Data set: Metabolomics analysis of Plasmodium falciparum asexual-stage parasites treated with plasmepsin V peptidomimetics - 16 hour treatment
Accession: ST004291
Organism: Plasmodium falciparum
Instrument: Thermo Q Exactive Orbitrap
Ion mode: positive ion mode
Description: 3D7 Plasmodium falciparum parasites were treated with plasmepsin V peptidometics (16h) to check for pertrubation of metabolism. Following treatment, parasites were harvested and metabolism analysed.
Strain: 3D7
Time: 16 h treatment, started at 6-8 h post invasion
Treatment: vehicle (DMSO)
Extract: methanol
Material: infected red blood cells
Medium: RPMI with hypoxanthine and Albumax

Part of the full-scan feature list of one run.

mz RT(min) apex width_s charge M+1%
514.699 15.68 6.8e4 35 - -
1038.520 15.68 4.1e4 14 - -
319.873 15.68 4.0e4 9 - -
896.544 15.68 3.4e4 7 - -
438.788 15.70 2.2e5 58 - -
378.785 15.70 1.5e5 43 - -
340.181 15.70 6.4e4 9 - -
816.565 15.70 5.5e4 4 - -
212.057 15.70 3.6e4 6 - -
660.678 15.70 3.5e4 5 - -
640.698 15.71 1.8e5 58 - -
370.753 15.71 1.3e5 57 - -
840.610 15.71 1.2e5 47 - -
234.840 15.71 1.1e5 56 - -
144.006 15.71 9.5e4 14 - -
478.741 15.71 9.2e4 48 - -
839.611 15.71 6.5e4 33 - -
939.565 15.71 5.3e4 4 - -
807.612 15.71 5.3e4 12 - -
1008.520 15.71 4.6e4 10 - -
628.676 15.71 3.7e4 35 - -
255.063 15.71 3.3e4 5 - -
284.171 15.73 1.2e5 24 - -
878.565 15.73 1.0e5 41 - -
452.699 15.73 8.7e4 53 - -
130.159 15.73 6.5e4 44 - -
493.300 15.73 6.5e4 15 - -
1009.520 15.73 5.8e4 9 - -
789.632 15.73 5.8e4 7 - -
719.468 15.73 4.2e4 43 - -
1109.475 15.73 3.5e4 7 1 76
708.654 15.74 7.2e4 34 1 70
273.073 15.74 5.1e4 29 - -
859.589 15.74 5.0e4 10 - -
247.166 15.74 4.5e4 17 - -
746.210 15.74 3.7e4 11 - -
716.610 15.74 3.4e4 13 - -
387.247 15.74 3.4e4 8 - -
876.567 15.76 1.2e5 41 - -
908.565 15.76 6.1e4 8 1 92
